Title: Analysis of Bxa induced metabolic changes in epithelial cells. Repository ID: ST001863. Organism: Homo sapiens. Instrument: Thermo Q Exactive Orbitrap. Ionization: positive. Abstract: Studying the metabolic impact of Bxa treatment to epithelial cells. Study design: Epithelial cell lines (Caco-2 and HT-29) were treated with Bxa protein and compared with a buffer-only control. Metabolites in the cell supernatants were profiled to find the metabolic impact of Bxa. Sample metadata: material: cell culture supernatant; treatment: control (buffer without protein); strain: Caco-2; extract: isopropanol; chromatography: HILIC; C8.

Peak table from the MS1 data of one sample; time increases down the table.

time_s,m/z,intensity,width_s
58,81.045,2.5e4,39
59,203.081,1.3e5,5
59,223.977,2.8e4,8
59,266.983,2.0e4,8
60,362.218,1.9e4,58
60,337.053,1.4e5,7
61,376.143,2.2e4,7
61,369.079,3.7e4,7
62,266.033,2.0e4,7
62,491.292,4.4e4,9
63,377.046,5.5e4,8
63,495.992,4.6e4,8
63,358.063,2.5e4,7
64,289.049,3.1e4,7
65,203.081,1.2e5,11
65,318.191,2.3e4,43
66,344.228,2.0e4,62
66,417.038,7.2e4,9
66,364.342,1.9e4,5
66,169.086,2.1e4,61
67,526.432,1.1e5,62
67,519.016,2.8e4,6
68,273.091,2.4e4,7
69,473.958,4.1e4,7
69,286.061,1.1e5,6
69,242.000,2.3e4,5
69,223.977,1.8e5,5
69,262.986,2.4e4,6
70,487.974,9.6e4,4
70,237.993,8.2e4,5
70,286.986,3.5e4,6
70,338.093,1.9e4,5
70,282.030,2.3e4,5
70,266.001,7.5e4,6
70,347.867,2.7e4,4
70,349.865,2.6e4,4
71,267.019,1.4e5,6
71,279.019,3.2e4,7
71,264.997,8.8e4,4
72,203.081,1.1e5,1
73,385.179,2.6e4,4
74,527.435,3.6e4,62
74,371.163,2.7e4,10
74,380.337,2.5e4,61
75,644.495,2.9e4,62
75,226.180,5.5e4,40
76,229.199,3.9e4,51
76,394.353,3.7e4,61
77,556.442,5.1e4,63
77,452.395,4.4e4,17
77,357.147,3.5e4,8
77,438.379,1.0e5,62
77,166.097,3.1e4,55
77,209.154,2.6e4,51
77,628.500,2.2e4,62
78,163.133,1.0e5,2
78,244.191,4.9e4,43
78,158.118,3.2e4,62
78,171.149,9.1e4,9
78,424.364,5.6e4,62
78,299.070,3.6e4,7
78,570.458,8.7e4,61
78,614.484,6.0e4,62
78,658.511,4.1e4,61
78,584.474,3.4e4,61
79,512.416,6.1e4,62
79,116.071,4.5e4,62
80,158.027,8.3e4,33
80,337.053,2.0e4,4
80,195.088,3.8e4,60
80,571.461,3.0e4,62
80,300.202,2.0e4,62
80,540.447,4.6e4,62
81,100.076,7.2e4,57
81,600.469,4.1e4,61
81,239.149,3.9e4,61
81,273.185,2.2e4,4
81,250.178,2.5e4,9
82,132.102,7.7e4,7
82,195.123,3.8e4,63
82,399.123,2.1e4,2
83,124.087,7.4e4,6
83,92.037,3.3e4,60
85,792.708,2.4e4,3
85,796.739,2.8e4,5
85,714.619,8.2e4,4
86,691.622,1.1e5,4
86,666.619,5.3e4,4
86,794.724,4.8e4,4
86,124.087,6.1e4,20
86,371.359,2.7e4,4
87,656.583,2.2e4,3
87,687.572,2.0e4,3
87,758.222,1.2e5,3
87,492.324,3.7e4,3
87,667.622,3.1e4,4
87,367.336,2.8e4,4
87,475.298,2.5e4,3
87,668.634,2.0e4,4
88,722.609,2.6e4,3
88,776.233,1.1e5,3
88,73.717,7.0e4,3
88,75.609,6.8e4,3
88,73.718,4.5e4,3
88,75.609,4.4e4,3
88,73.828,3.2e4,3
88,75.720,3.1e4,3
88,564.430,2.5e4,4
88,736.543,2.5e4,3
88,706.497,2.2e4,3
88,73.829,2.2e4,3
88,75.721,2.1e4,3
89,702.214,1.2e5,3
89,647.459,9.5e4,3
89,511.473,5.3e4,3
89,528.499,4.9e4,3
89,497.457,3.8e4,3
89,514.483,2.9e4,3
89,685.436,2.2e4,4
89,247.169,3.7e4,3
90,72.703,1.2e5,2
90,628.195,1.2e5,3
90,72.703,1.9e5,1
91,554.176,7.2e4,3
91,371.102,5.4e4,4
91,70.812,4.8e4,5
91,70.812,2.9e4,5
91,72.704,1.7e5,4
91,680.348,5.0e4,5
91,447.347,2.4e4,4
92,72.815,5.8e4,4
92,419.316,5.1e4,5
92,688.500,2.1e4,3
92,371.316,8.6e4,5
92,72.815,8.4e4,6
92,393.207,3.1e4,4
92,463.131,2.8e4,3
92,204.087,2.7e4,4
92,445.120,2.2e4,3
93,377.229,6.3e4,4
93,473.318,2.4e4,3
93,659.288,1.1e5,7
93,429.373,3.4e4,5
93,684.370,3.0e4,7
93,420.332,9.9e4,4
93,532.162,7.4e4,4
93,431.095,3.1e4,3
93,413.267,2.5e4,5
94,515.135,1.4e5,4
94,788.288,7.5e4,3
94,660.291,3.9e4,7
94,462.210,3.8e4,4
94,584.253,3.7e4,4
94,127.112,3.5e4,5
94,353.121,2.5e4,4
94,422.291,2.4e4,4
94,172.115,4.9e4,5
94,405.264,2.5e4,6
94,731.851,2.2e4,3
94,729.854,1.9e4,2
94,733.848,1.9e4,3
95,668.256,1.5e5,4
95,389.269,1.5e5,4
95,512.286,1.1e5,4
95,740.277,2.4e4,3
95,489.211,1.2e5,3
95,395.207,6.3e4,7
95,337.144,5.4e4,4
95,556.255,3.8e4,4
95,534.270,3.2e4,4
95,251.047,3.1e4,4
95,289.237,2.0e4,3
95,531.408,1.6e5,4
95,467.228,5.3e4,4
95,511.194,4.6e4,3
95,429.262,4.4e4,4
95,542.207,4.3e4,6
95,360.181,4.1e4,4
95,365.136,2.3e4,3
95,436.327,2.2e4,3
95,311.295,2.1e4,5
96,343.154,1.4e5,3
96,167.034,5.6e4,4
96,528.223,4.4e4,4
96,326.342,3.9e4,4
96,596.234,3.7e4,3
96,546.234,2.9e4,4
96,405.160,2.2e4,5
96,576.302,2.1e4,4
96,504.281,1.3e5,3
96,321.167,1.3e5,3
96,562.323,3.7e4,5
96,340.285,2.5e4,3
96,518.260,8.3e4,4
96,452.337,5.1e4,4
96,583.216,4.1e4,2
96,445.259,3.5e4,4
96,474.234,3.3e4,3
96,353.139,2.5e4,4
96,422.186,2.4e4,4
